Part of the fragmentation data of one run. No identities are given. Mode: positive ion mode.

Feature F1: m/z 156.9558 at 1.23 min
97.9937(502); 106.9978(745); 113.9632(134); 116.0051(1000); 117.0025(348); 125.0111(407); 126.0095(139); 128.0283(130); 138.0006(148); 146.0072(311)

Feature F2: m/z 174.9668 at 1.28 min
97.9933(709); 106.9982(761); 116.0050(1000); 116.8709(142); 125.0089(387); 137.0005(675); 138.0010(187); 146.0053(687); 156.9615(196); 174.9686(312)

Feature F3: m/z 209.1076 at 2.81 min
95.0512(788); 134.9935(847); 143.0897(718); 147.0571(718); 147.0813(694); 151.0693(1000); 167.0207(694); 178.0760(694); 191.1049(941); 207.1707(812)

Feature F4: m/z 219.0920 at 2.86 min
135.0380(800); 160.0423(831); 183.9431(785); 184.0646(754); 188.0773(816); 192.0533(754); 197.0559(785); 204.1739(739); 217.0316(785); 217.0786(1000)

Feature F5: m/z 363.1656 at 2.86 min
134.0966(519); 162.0931(338); 167.1059(272); 190.0855(294); 205.0564(298); 233.1291(383); 243.1064(279); 344.1497(279); 345.1617(379); 361.1628(1000)

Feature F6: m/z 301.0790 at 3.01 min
111.0437(509); 129.0371(548); 137.0577(548); 157.0478(904); 207.0623(1000); 239.0664(634); 239.1341(538); 256.1167(490); 259.1324(837); 299.1158(740)

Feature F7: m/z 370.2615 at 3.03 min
107.0839(153); 135.0841(186); 175.1193(123); 189.0477(119); 269.0627(156); 319.0092(121); 350.2085(164); 352.2608(166); 354.2642(244); 368.2264(1000)

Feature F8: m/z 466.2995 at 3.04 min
209.1315(218); 213.1674(188); 319.2409(225); 337.2512(277); 412.2836(1000); 413.2833(410); 430.2942(677); 431.2983(367); 448.3052(216); 464.1955(181)

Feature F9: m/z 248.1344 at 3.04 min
97.0267(184); 138.0660(152); 149.0657(147); 157.0489(1000); 161.1017(133); 179.0178(144); 185.0803(533); 205.1315(208); 220.1102(408); 229.1570(144)

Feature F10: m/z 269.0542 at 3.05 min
99.0472(255); 145.1015(332); 205.0832(421); 207.0678(345); 215.1077(311); 225.0742(1000); 226.0848(340); 249.1895(472); 267.1198(591); 267.1586(391)

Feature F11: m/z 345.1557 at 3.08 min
139.0240(455); 149.0966(438); 176.0025(463); 183.1345(455); 200.0793(554); 223.1288(512); 267.0881(455); 269.0629(851); 329.1769(521); 343.1507(1000)

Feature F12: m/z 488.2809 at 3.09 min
91.0560(595); 172.0928(619); 235.1658(774); 263.1651(738); 307.1194(619); 367.0833(666); 405.1773(631); 412.8818(666); 413.2961(678); 470.2861(1000)

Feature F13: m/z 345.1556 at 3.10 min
131.0910(687); 155.1078(650); 157.1097(868); 174.0539(675); 216.1118(638); 306.0956(687); 311.1586(855); 325.1382(1000); 330.1495(675); 343.1485(1000)

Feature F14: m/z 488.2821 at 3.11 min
182.0905(537); 187.1176(565); 267.1677(491); 276.1494(491); 283.0719(658); 313.1419(611); 413.2631(1000); 413.2943(667); 440.2034(602); 470.2795(500)

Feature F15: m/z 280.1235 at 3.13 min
193.0865(498); 207.1050(345); 224.1078(451); 234.1282(596); 235.1288(349); 237.1209(434); 239.0912(362); 252.1394(1000); 253.1409(392); 262.1242(357)

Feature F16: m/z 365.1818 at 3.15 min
119.0869(328); 203.1015(328); 205.0858(328); 207.1015(320); 221.1229(431); 235.1307(340); 287.1236(393); 313.1850(332); 347.1857(584); 363.1761(1000)

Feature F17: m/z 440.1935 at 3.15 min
109.0681(323); 235.1680(1000); 270.1528(361); 315.1233(891); 316.1336(383); 317.1310(355); 345.1451(372); 349.1002(339); 358.1276(432); 422.1949(388)

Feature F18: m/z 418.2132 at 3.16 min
109.0636(235); 132.0812(116); 160.1171(131); 204.1368(147); 210.1824(169); 274.1543(123); 292.1567(608); 400.2140(1000); 401.2201(185); 402.2214(218)

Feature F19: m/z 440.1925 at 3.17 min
235.1658(797); 304.0964(231); 315.1213(1000); 332.1504(779); 357.2164(287); 358.2366(280); 359.2348(294); 405.1690(262); 422.1916(311); 438.2675(339)

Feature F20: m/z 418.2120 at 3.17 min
93.0592(118); 109.0657(332); 191.0614(115); 204.1353(127); 210.1850(132); 275.1318(139); 292.1579(755); 400.2155(1000); 401.2152(286); 402.2281(148)

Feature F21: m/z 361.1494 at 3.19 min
106.0727(75); 221.1115(87); 245.1134(85); 277.1086(104); 283.0775(1000); 284.0851(111); 317.1362(133); 345.1652(109); 359.1400(103); 359.1830(203)

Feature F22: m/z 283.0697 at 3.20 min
111.0436(56); 183.0351(80); 183.0829(54); 210.0888(57); 215.1152(61); 239.0895(1000); 240.0937(193); 247.1679(65); 249.1518(70); 281.1349(565)

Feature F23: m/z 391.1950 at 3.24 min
153.0538(152); 175.0743(145); 251.1659(187); 271.1745(165); 303.1179(216); 345.1714(243); 371.1831(154); 372.2142(196); 373.2031(250); 389.1919(1000)

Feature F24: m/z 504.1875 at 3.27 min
147.0742(621); 176.1490(524); 217.0844(543); 243.1546(524); 263.1652(514); 277.1494(543); 308.2176(1000); 371.2595(573); 380.1945(592); 453.2127(602)

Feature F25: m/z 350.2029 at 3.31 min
109.0640(907); 151.0765(581); 221.1145(398); 315.1949(419); 331.1908(460); 333.2050(464); 334.2375(1000); 335.2291(363); 348.1845(550); 348.2856(394)

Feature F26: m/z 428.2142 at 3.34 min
166.0681(1000); 180.0849(881); 195.1380(690); 267.1577(675); 353.2436(675); 397.1985(579); 398.2317(1000); 399.2148(683); 425.2356(627); 426.2317(746)

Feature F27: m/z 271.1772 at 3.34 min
91.0542(415); 114.0918(1000); 129.0682(428); 133.0396(435); 144.0889(520); 172.0586(357); 187.1065(409); 194.9823(344); 215.1821(370); 231.1472(364)

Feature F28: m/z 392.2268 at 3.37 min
142.9383(240); 161.1444(175); 209.0573(185); 270.2019(182); 303.1175(240); 305.1303(308); 374.2289(1000); 375.2333(271); 376.2399(203); 390.1888(212)

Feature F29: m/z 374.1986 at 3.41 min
97.0095(389); 108.0064(351); 155.0855(343); 167.9404(389); 171.1176(481); 197.1354(359); 227.1784(389); 283.1356(374); 357.1978(550); 358.2192(1000)

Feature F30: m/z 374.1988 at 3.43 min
132.0833(519); 191.0755(359); 263.1299(359); 287.1607(429); 331.6597(372); 336.2616(372); 355.1826(455); 357.2057(513); 358.2212(1000); 372.1830(718)

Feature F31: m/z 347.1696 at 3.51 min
117.0691(273); 259.1319(283); 267.1541(262); 275.1286(357); 277.1097(252); 299.1241(699); 300.1317(276); 303.1561(259); 327.2305(255); 345.1664(1000)

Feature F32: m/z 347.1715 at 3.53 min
105.0666(183); 179.1044(183); 187.0741(218); 205.0800(419); 231.1310(351); 249.1111(177); 263.1249(286); 299.1233(685); 331.1873(227); 345.1661(1000)

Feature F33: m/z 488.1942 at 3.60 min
276.1992(551); 292.1882(816); 329.1920(541); 331.1920(551); 336.2495(1000); 376.2490(683); 386.2614(775); 389.1247(816); 485.2474(704); 486.2919(775)

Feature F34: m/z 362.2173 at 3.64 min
94.0025(133); 165.0505(109); 179.0656(157); 193.0614(118); 205.0833(198); 237.1464(1000); 238.1482(195); 277.1055(141); 331.1844(129); 360.1834(135)

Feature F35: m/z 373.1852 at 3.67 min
167.1007(155); 179.1056(165); 229.1183(169); 231.0983(226); 246.1145(183); 323.1861(146); 327.1530(357); 355.1899(210); 370.2744(135); 371.1815(1000)

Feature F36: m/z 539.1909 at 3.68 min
145.0992(821); 210.1207(821); 214.1793(839); 219.1008(1000); 227.1486(857); 260.1357(839); 316.0900(857); 339.0695(875); 473.1472(982); 537.2972(857)

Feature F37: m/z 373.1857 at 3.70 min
229.1206(166); 231.0968(157); 246.1208(153); 269.1454(272); 352.2624(170); 353.2646(312); 355.1869(212); 370.2730(178); 371.1839(1000); 371.2790(201)

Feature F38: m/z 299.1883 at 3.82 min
146.1078(345); 147.1152(316); 174.0960(362); 188.0527(333); 235.1323(1000); 279.0578(305); 281.1790(299); 292.0986(322); 297.1829(791); 297.2438(441)

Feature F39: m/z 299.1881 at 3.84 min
145.1024(284); 149.0965(258); 161.0897(413); 182.1548(231); 194.1052(267); 230.0885(240); 235.1304(1000); 270.2023(382); 282.2519(235); 297.1876(289)

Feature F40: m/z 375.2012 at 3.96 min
150.0702(192); 169.0875(200); 191.0661(202); 228.1171(269); 246.1203(444); 287.1295(369); 288.1247(213); 327.9721(187); 357.1984(303); 373.1987(1000)

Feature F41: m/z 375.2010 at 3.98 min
191.0662(315); 192.0804(183); 231.0912(176); 246.1195(421); 249.1275(168); 249.7373(163); 287.1221(504); 288.1251(165); 357.2002(256); 373.1972(1000)

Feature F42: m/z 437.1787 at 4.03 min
114.0945(583); 287.1580(714); 295.1935(619); 305.0787(643); 340.0772(583); 345.1428(619); 357.1994(1000); 371.2449(643); 390.2643(607); 434.2100(750)

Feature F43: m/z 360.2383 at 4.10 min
135.0887(302); 141.0791(312); 152.0594(302); 165.0924(296); 209.1354(286); 245.1530(291); 288.1414(296); 328.2758(270); 357.2041(450); 358.2084(1000)

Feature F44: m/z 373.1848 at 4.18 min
149.0577(503); 191.0662(332); 249.2348(326); 271.1660(390); 286.1056(369); 287.1252(1000); 352.2228(326); 357.2085(326); 358.1965(326); 371.1821(797)

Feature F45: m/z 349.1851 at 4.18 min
109.0639(790); 127.0839(339); 132.0912(333); 199.1062(333); 226.1771(555); 316.2277(383); 332.2007(420); 334.2353(1000); 347.1827(445); 347.2104(617)

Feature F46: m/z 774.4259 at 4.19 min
123.0794(93); 216.0064(89); 233.0264(87); 360.2508(558); 376.1920(91); 437.1909(1000); 438.1877(209); 439.2104(108); 452.2468(87); 651.8578(106)

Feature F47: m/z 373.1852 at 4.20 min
119.0827(589); 151.0376(566); 183.1236(635); 191.0661(605); 231.0992(620); 245.0797(612); 287.1306(698); 355.1904(837); 357.1955(519); 371.1785(1000)

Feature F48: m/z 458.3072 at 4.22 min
169.1060(261); 191.0206(246); 197.0841(280); 231.0986(256); 349.2083(261); 354.1880(242); 375.2199(406); 455.3103(1000); 456.2484(396); 456.3080(836)

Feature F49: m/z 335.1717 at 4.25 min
121.0652(213); 129.0663(196); 173.1337(205); 257.1621(222); 297.1815(179); 299.1996(191); 315.1950(256); 317.2101(336); 320.2613(188); 333.2047(1000)

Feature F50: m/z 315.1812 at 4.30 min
147.1180(480); 173.1391(688); 187.1153(720); 209.1240(488); 213.1469(552); 215.1431(440); 246.1344(448); 285.1963(496); 299.2000(544); 313.1755(1000)

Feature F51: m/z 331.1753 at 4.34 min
133.0676(954); 159.0821(1000); 177.1302(940); 193.1225(758); 200.0881(894); 221.0588(879); 297.1841(803); 315.1916(879); 329.0698(803); 329.1750(954)

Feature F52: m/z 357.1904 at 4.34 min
82.9871(458); 159.0746(338); 171.1232(406); 173.1286(421); 184.1270(368); 226.0314(368); 275.0762(429); 279.1482(414); 339.2006(617); 355.1874(1000)

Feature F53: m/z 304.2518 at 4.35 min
94.0721(96); 106.0669(136); 129.0754(91); 134.1166(124); 148.1158(184); 190.7814(118); 205.0819(404); 275.1587(118); 286.2531(1000); 287.2549(458)

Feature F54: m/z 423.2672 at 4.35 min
114.0971(258); 149.0896(253); 165.1257(258); 211.0590(480); 262.1205(263); 304.0174(283); 345.2076(323); 378.3152(273); 421.2513(379); 421.3250(1000)

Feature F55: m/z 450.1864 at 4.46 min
114.0927(570); 187.1150(551); 222.1844(794); 294.1645(645); 320.2563(607); 368.2228(1000); 417.2287(775); 430.2084(878); 432.2867(532); 448.2204(691)

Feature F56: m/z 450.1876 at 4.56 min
109.0635(289); 211.1476(271); 243.1402(400); 305.1240(356); 350.2120(280); 368.2261(1000); 369.2174(258); 402.2025(284); 430.2052(622); 448.2210(778)

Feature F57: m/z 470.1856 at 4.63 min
109.0620(331); 277.1113(233); 319.0945(271); 336.2548(1000); 337.2588(449); 358.2368(445); 362.2365(284); 434.2882(263); 468.1656(254); 468.2094(369)

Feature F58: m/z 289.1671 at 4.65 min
108.0912(519); 113.0617(491); 159.1153(547); 175.1088(661); 194.1386(491); 215.1425(519); 255.1748(764); 273.1960(1000); 274.0960(510); 286.3093(538)

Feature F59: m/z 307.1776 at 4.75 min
135.0808(53); 147.0774(86); 178.0969(59); 195.0959(67); 207.0985(1000); 208.1029(67); 247.1294(557); 248.1343(93); 289.1810(81); 290.1850(86)

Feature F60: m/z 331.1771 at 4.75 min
133.0719(82); 203.1041(382); 229.0757(141); 243.1359(95); 244.1435(1000); 245.1409(177); 276.1339(116); 285.1468(383); 307.1271(113); 313.1826(85)

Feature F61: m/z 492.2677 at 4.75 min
192.0945(672); 232.1676(761); 240.0793(746); 303.2121(955); 326.2372(672); 347.6587(687); 390.2886(1000); 397.2000(866); 474.2472(791); 489.3380(717)

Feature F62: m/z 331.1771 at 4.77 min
203.1042(369); 204.1044(53); 207.1028(49); 229.0823(46); 244.1433(1000); 245.1478(109); 285.1461(260); 286.1496(61); 313.1815(58); 329.1723(90)

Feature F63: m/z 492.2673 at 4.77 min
232.1712(708); 266.2023(443); 275.1448(453); 287.1652(566); 361.1697(491); 378.1981(670); 402.2337(575); 416.2694(717); 456.3278(471); 490.2571(1000)

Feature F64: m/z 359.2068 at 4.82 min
161.0989(650); 173.1387(331); 220.1842(370); 223.0959(414); 259.1316(351); 293.1491(370); 312.9974(357); 315.1774(338); 344.1310(338); 357.2048(1000)

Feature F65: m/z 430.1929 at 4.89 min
278.1636(202); 282.1593(169); 304.2105(311); 331.1878(151); 332.2052(497); 333.2007(197); 350.2127(1000); 352.2184(164); 411.1317(204); 428.2780(288)

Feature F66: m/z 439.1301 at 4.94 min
232.2375(79); 288.1920(71); 289.1829(70); 338.1761(81); 341.2069(105); 359.2198(1000); 360.2273(267); 361.2325(108); 418.1892(87); 437.2094(86)

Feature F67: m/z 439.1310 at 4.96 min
99.0768(59); 131.0841(65); 152.9464(73); 341.2052(85); 359.2206(1000); 360.2199(228); 361.2316(74); 379.0424(64); 436.2019(66); 437.2789(96)

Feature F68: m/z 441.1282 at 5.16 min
161.0962(30); 271.1708(47); 301.1791(34); 341.2059(121); 342.2102(41); 359.2192(1000); 360.2207(151); 361.2234(41); 439.1438(393); 439.2350(29)

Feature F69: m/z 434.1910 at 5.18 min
164.0620(646); 166.1397(570); 271.1350(742); 308.1640(602); 359.2156(914); 399.2081(602); 416.1948(1000); 420.2178(656); 432.2383(613); 432.2605(774)

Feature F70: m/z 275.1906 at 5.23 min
105.0704(417); 119.0835(532); 133.1004(568); 147.1168(524); 153.0908(473); 161.0963(432); 175.1460(411); 221.1570(471); 257.1889(775); 273.1848(1000)

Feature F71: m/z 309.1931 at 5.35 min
149.0935(1000); 165.0541(77); 166.0975(136); 167.1040(128); 207.1019(88); 208.1011(76); 235.1314(694); 236.1323(104); 291.1907(208); 307.1575(88)

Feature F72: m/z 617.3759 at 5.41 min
149.0891(148); 246.1598(163); 257.1231(130); 309.2020(223); 310.1995(132); 313.1724(260); 325.1736(121); 331.1851(1000); 332.1932(156); 333.2039(319)

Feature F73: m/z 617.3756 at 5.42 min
145.0234(129); 149.0913(264); 309.2039(441); 313.1768(188); 320.1007(141); 326.1723(147); 331.1855(1000); 332.1870(331); 333.2024(524); 334.2054(175)

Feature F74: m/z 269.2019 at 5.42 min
98.9870(169); 113.0959(280); 121.1014(178); 141.1269(460); 155.1067(1000); 156.1101(148); 187.1501(144); 215.1786(222); 223.2053(358); 251.2021(562)

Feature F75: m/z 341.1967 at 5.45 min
174.1512(456); 181.1276(738); 188.9819(456); 207.0984(476); 213.1348(456); 239.0536(573); 263.1329(437); 323.1963(1000); 325.1778(689); 339.1884(592)

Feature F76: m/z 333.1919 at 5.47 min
165.0547(236); 206.1236(207); 207.0984(1000); 217.0814(183); 229.0803(253); 246.1610(805); 287.1635(680); 289.1538(215); 313.1743(379); 331.1899(340)

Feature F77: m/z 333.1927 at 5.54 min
133.0609(133); 204.1124(220); 206.1263(403); 207.0997(1000); 229.0802(264); 247.1307(192); 287.1616(404); 288.1663(116); 313.1737(150); 315.1912(118)

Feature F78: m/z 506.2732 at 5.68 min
293.1938(55); 317.1960(64); 330.1999(89); 349.2232(50); 358.2710(46); 424.2137(1000); 425.2177(355); 426.2082(95); 432.2289(49); 504.2585(68)

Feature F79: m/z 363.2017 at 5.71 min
143.0877(208); 147.0793(206); 159.9922(190); 195.1053(153); 215.1274(178); 279.0917(150); 325.1840(224); 325.2574(163); 349.1307(153); 361.2338(1000)

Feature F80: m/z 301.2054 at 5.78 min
117.0687(517); 131.0827(528); 143.0842(435); 159.1165(539); 173.1335(379); 258.2799(424); 281.1879(386); 283.2040(402); 284.2038(413); 299.1981(1000)

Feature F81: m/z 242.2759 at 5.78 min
171.1152(779); 177.9780(864); 178.0763(712); 179.1483(796); 180.0952(813); 199.0644(712); 201.0434(1000); 201.0886(898); 206.0839(830); 232.1222(729)

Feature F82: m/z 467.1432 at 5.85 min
148.1187(95); 155.1450(105); 312.6665(97); 367.2148(278); 385.2349(1000); 386.2367(339); 402.2418(97); 404.1881(103); 450.2469(103); 465.1631(341)

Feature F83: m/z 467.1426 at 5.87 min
183.1016(107); 191.0710(129); 209.1147(105); 367.2238(194); 385.2336(1000); 385.2861(159); 386.2363(185); 387.1099(105); 387.2335(202); 465.1600(966)

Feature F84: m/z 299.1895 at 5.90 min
121.0996(503); 131.0847(684); 133.1006(469); 145.1034(569); 159.1161(493); 161.1333(493); 258.2715(459); 265.1961(1000); 281.1960(603); 283.2044(646)

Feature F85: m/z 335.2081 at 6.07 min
135.0775(438); 205.1178(54); 206.1277(1000); 207.1309(126); 223.1288(108); 234.1572(117); 235.1344(75); 247.1266(120); 315.2876(51); 333.2108(56)

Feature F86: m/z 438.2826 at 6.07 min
136.0895(1000); 165.9805(561); 275.1148(561); 294.1960(598); 304.2281(586); 341.2141(610); 359.2179(818); 361.2358(989); 415.2098(696); 416.3056(573)

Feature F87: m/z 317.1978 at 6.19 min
95.0842(490); 118.0812(469); 129.0697(592); 131.0833(480); 137.0619(459); 177.1272(734); 188.1164(520); 201.1334(724); 252.9974(469); 315.1862(1000)

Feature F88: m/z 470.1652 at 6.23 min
92.9269(357); 318.2454(315); 351.1878(345); 360.2548(857); 361.2568(429); 386.2347(369); 467.5426(387); 468.1676(1000); 468.2264(333); 468.3094(315)

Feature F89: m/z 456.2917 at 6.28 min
204.1368(628); 232.1662(657); 303.2121(796); 343.2387(496); 360.2342(584); 372.2466(1000); 378.2491(744); 398.2632(467); 438.2920(460); 454.2082(453)

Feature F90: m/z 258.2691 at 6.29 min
91.0560(458); 112.0335(383); 134.1003(411); 156.0265(402); 175.1165(411); 207.1772(561); 240.2707(664); 243.0926(467); 256.2600(421); 256.2977(1000)

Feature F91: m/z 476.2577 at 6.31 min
99.0451(78); 135.0838(96); 195.1215(153); 249.1908(78); 340.1953(103); 357.2156(107); 377.2040(88); 461.2817(90); 474.1794(170); 474.2723(1000)

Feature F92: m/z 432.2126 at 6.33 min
114.0889(302); 269.1298(1000); 270.1339(168); 271.1268(356); 317.2008(134); 398.3055(105); 412.3374(260); 430.1935(130); 430.2935(342); 430.3441(130)

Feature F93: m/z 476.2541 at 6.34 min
175.1111(143); 188.1017(99); 217.1136(93); 223.0930(91); 263.2070(97); 329.2387(97); 331.1122(95); 473.1122(151); 474.1726(220); 474.2714(1000)

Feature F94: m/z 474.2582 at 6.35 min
158.9237(182); 188.1509(172); 195.0993(169); 239.9282(172); 337.2905(156); 363.1736(162); 407.2030(179); 420.2588(172); 437.2042(156); 472.1785(1000)

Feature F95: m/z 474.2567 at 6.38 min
140.0090(207); 179.1400(182); 263.0358(193); 329.1123(396); 432.1994(219); 443.5108(189); 456.2895(215); 471.1788(233); 472.1781(1000); 472.2947(367)

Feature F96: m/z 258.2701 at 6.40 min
109.0972(165); 165.0001(172); 179.0922(206); 181.0820(165); 216.9407(202); 217.9444(161); 219.9353(172); 228.0853(180); 256.2603(187); 256.3003(1000)

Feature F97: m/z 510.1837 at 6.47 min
204.1364(138); 292.1890(316); 372.2130(477); 428.2741(140); 434.1262(554); 436.1271(531); 452.1446(144); 492.2995(126); 508.1999(1000); 508.3199(142)

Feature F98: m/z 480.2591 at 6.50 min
141.0871(355); 160.0720(362); 286.2143(536); 320.2448(456); 358.2350(1000); 372.2529(485); 387.2464(420); 478.1865(370); 478.2697(449); 478.7342(348)

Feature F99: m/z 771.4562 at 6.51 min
158.9584(1000); 233.0229(603); 251.1610(603); 316.1988(577); 370.2352(641); 387.2503(564); 462.2303(641); 495.3344(641); 632.1686(577); 652.3901(564)

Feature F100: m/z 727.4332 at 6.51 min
135.0813(743); 205.0530(729); 359.2112(1000); 377.2458(815); 388.1987(743); 423.2007(857); 458.9284(772); 613.1375(915); 725.4208(915); 725.5194(843)

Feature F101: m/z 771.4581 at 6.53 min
128.9576(693); 137.0714(1000); 140.9362(661); 196.2018(661); 213.1231(677); 310.1554(952); 390.3517(661); 508.2948(742); 538.6658(774); 551.3413(677)

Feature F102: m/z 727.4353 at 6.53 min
159.0492(468); 171.0629(457); 256.2275(542); 329.1016(468); 361.1848(1000); 371.1980(500); 448.1801(542); 448.8841(564); 516.2593(489); 724.4922(468)

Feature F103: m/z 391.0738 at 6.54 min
165.1410(194); 191.0673(187); 191.0948(198); 209.1555(198); 231.1197(169); 263.0299(241); 279.2012(183); 343.2202(183); 352.1718(173); 389.2658(1000)

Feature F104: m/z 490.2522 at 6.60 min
176.1067(534); 190.1193(412); 232.1675(1000); 303.2198(432); 316.2229(466); 372.2499(456); 438.2910(534); 472.2571(616); 473.2646(606); 488.2527(432)

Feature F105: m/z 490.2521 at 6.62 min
232.1684(1000); 303.2162(328); 316.2221(394); 329.1159(233); 372.2523(357); 437.2884(281); 438.2946(248); 472.2588(496); 473.2664(300); 488.2552(422)

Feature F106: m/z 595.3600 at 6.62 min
134.1071(564); 239.0977(589); 259.1412(589); 275.1316(666); 283.2225(603); 319.2280(1000); 406.2033(628); 491.2049(616); 509.2668(693); 578.3063(641)

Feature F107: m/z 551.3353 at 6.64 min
150.0603(860); 171.0639(953); 292.1852(719); 328.0512(735); 354.0969(735); 405.2087(797); 424.1925(719); 433.7314(844); 492.2372(1000); 549.2347(984)

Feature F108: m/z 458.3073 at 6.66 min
114.0925(225); 171.1121(261); 315.1859(254); 359.2145(257); 372.2515(1000); 373.2534(406); 412.2504(214); 412.2852(232); 456.1845(442); 456.3069(453)

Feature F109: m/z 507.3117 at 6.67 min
115.0768(694); 137.0968(833); 155.0724(681); 232.0913(681); 243.1107(667); 250.1497(708); 327.2262(667); 401.1682(667); 434.1297(847); 440.0423(1000)

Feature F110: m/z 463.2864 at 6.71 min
134.0956(683); 156.1010(717); 219.0330(767); 219.0890(750); 306.2594(750); 337.1576(950); 363.1943(800); 364.1948(783); 378.1962(1000); 461.2807(767)

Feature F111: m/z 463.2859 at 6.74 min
180.1434(830); 186.0359(797); 186.0929(949); 293.1600(898); 306.2378(1000); 327.2344(814); 337.1670(848); 385.1358(830); 392.1199(848); 461.3852(814)

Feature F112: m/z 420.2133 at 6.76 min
102.0932(387); 162.1366(333); 297.0783(317); 319.2252(430); 343.2165(452); 376.1628(898); 378.1597(936); 387.2533(296); 402.2193(1000); 404.2161(527)

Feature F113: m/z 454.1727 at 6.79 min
114.0884(480); 149.0431(520); 196.1404(559); 201.1710(539); 238.1649(480); 247.0464(490); 293.1458(598); 373.2350(480); 376.1628(1000); 385.8737(500)

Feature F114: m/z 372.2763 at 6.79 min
100.0759(495); 155.1103(545); 169.0954(444); 217.1752(465); 271.1318(545); 274.1829(788); 331.2426(424); 333.2343(454); 370.1051(475); 370.2469(1000)

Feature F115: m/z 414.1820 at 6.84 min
141.0450(151); 145.1013(147); 155.0607(203); 235.1236(152); 253.1343(1000); 254.1371(162); 255.1348(208); 310.1770(344); 311.1823(187); 412.2796(160)

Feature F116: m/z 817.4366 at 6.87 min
331.2280(30); 402.2186(122); 403.2151(35); 419.1722(38); 420.2273(1000); 421.2304(255); 422.2230(361); 423.2278(92); 675.4532(24); 815.5025(35)

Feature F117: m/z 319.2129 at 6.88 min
99.0434(680); 107.0857(628); 153.0231(628); 157.1051(590); 189.0945(603); 221.1092(577); 283.2113(705); 296.1910(833); 301.2235(628); 317.2053(1000)

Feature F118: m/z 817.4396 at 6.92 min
229.1632(51); 368.2238(34); 388.2443(37); 402.2140(111); 403.2180(46); 404.2183(56); 420.2284(1000); 421.2327(411); 422.2262(426); 423.2255(136)

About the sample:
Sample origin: Cyanobacteria
Instrument: maXis
Preparation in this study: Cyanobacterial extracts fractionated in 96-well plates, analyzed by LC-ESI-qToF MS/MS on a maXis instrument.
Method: LC-ESI-qToF MS/MS, maXis
Title: Cyanobacteria
